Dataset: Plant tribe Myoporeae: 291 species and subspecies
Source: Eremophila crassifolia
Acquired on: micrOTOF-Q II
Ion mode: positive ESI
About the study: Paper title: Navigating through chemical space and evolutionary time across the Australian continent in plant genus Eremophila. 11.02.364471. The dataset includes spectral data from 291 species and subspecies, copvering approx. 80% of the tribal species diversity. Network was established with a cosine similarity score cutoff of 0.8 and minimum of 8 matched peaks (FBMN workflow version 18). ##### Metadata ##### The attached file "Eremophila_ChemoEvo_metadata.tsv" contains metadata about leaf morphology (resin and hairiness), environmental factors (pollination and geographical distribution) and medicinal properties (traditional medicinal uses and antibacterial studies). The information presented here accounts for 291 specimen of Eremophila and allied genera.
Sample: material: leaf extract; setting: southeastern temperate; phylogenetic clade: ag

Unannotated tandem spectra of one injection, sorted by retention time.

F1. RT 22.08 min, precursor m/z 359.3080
#mz	height
67.0532	2715
69.0687	1943
71.0856	6997
81.0698	3748
83.0842	2739
85.1006	10000
86.1056	829
95.0850	7212
97.1011	2883
99.1147	1030
109.1004	2666
111.1167	1373
123.1147	1812
137.1295	776
267.2637	1547
268.2704	803
285.2892	914
341.3044	797

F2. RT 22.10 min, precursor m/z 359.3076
#mz	height
67.0583	1313
69.0710	1691
71.0848	10000
81.0697	4548
83.0854	3645
85.1007	9463
95.0849	8140
97.1015	4265
99.1200	1449
109.1015	6514
111.1180	1576
123.1198	1608
128.1586	714
137.1311	1533
267.2638	3308
268.2741	767
285.2746	851
341.2987	2238

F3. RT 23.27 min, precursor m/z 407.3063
#mz	height
93.0710	1492
107.0842	1440
121.0628	1151
133.1056	1606
134.1098	695
135.1172	1295
161.0990	2654
179.1067	10000
180.1063	1254
180.2214	529
211.2071	777

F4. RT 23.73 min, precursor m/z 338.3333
#mz	height
67.0530	2593
69.0685	7061
71.0850	4187
81.0690	2947
83.0841	9771
85.1022	2886
86.0595	2905
95.0834	5571
97.0632	2438
97.0993	10000
100.0750	5698
109.1023	3801
111.0796	2720
111.1162	3989
114.0896	5020
121.1012	3042
128.1066	3093
135.1155	3916

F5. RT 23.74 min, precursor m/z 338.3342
#mz	height
69.0695	7017
71.0856	3733
81.0695	4749
83.0853	10000
85.1016	2908
86.0597	2260
95.0846	3162
97.0645	2727
97.1008	7739
100.0756	4468
107.0848	2532
109.0997	3818
111.1157	4417
114.0920	2319
121.1004	3496
128.1052	2260
135.1153	3760
149.1292	3069

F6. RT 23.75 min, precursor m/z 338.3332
#mz	height
69.0690	6582
71.0857	3179
81.0687	2861
83.0852	10000
85.1014	2891
86.0594	1895
93.0680	1887
95.0847	2786
97.1014	6582
100.0766	3342
107.0854	2065
109.1032	2010
111.0799	2306
111.1167	3733
114.0928	2382
121.0990	2751
125.0966	1832
135.1168	3657

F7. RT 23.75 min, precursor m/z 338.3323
#mz	height
69.0697	7285
71.0839	5801
81.0695	4705
83.0849	10000
85.1010	2413
86.0590	3164
93.0703	3296
95.0849	6611
97.1008	9126
100.0745	3560
109.1012	2544
111.0796	2732
111.1163	4460
114.0899	5718
121.1050	2517
128.1057	2751
142.1211	2432
149.1311	2883

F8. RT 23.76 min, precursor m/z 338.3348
#mz	height
67.0548	2123
69.0687	5371
81.0691	3264
83.0853	10000
85.1005	3279
95.0854	3713
97.0643	2483
97.1016	5874
100.0774	2336
109.1008	2322
111.0807	2668
111.1162	2837
114.0910	2632
121.0988	2269
123.1161	2189
125.0946	2092
135.1137	3191
149.1310	2137

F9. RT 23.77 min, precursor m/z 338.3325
#mz	height
67.0539	2307
69.0694	8340
71.0851	3723
81.0685	4409
83.0848	10000
85.1012	2981
93.0683	2952
95.0854	4341
97.0636	3254
97.1000	6860
100.0756	2971
107.0853	2268
111.1156	2981
114.0902	2981
121.0990	4556
125.0953	3098
128.1081	2375
135.1150	3030

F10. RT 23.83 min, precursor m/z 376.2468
#mz	height
275.1723	3600
292.2065	10000
293.1861	7768
302.1892	6856
302.2653	2914
303.1891	3142
358.2452	3428

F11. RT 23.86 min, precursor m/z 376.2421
#mz	height
57.0740	4000
209.1247	3873
275.1577	4777
292.2005	9873
293.1822	7291
294.1814	3680
302.1754	10000
303.1893	3161
305.2081	3161
374.2343	4000

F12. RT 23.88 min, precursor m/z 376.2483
#mz	height
208.1698	3695
275.1754	4150
292.2039	3069
293.1908	8529
294.1880	3069
302.1816	10000
303.1788	3069

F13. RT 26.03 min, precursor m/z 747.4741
#mz	height
684.7258	552
747.4700	10000

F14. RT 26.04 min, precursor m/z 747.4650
#mz	height
317.0974	476
317.1656	393
318.1330	370
319.1145	483
747.4716	10000

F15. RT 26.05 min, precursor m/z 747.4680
#mz	height
191.1445	519
317.0959	511
493.3834	511
722.8703	511
747.4772	10000
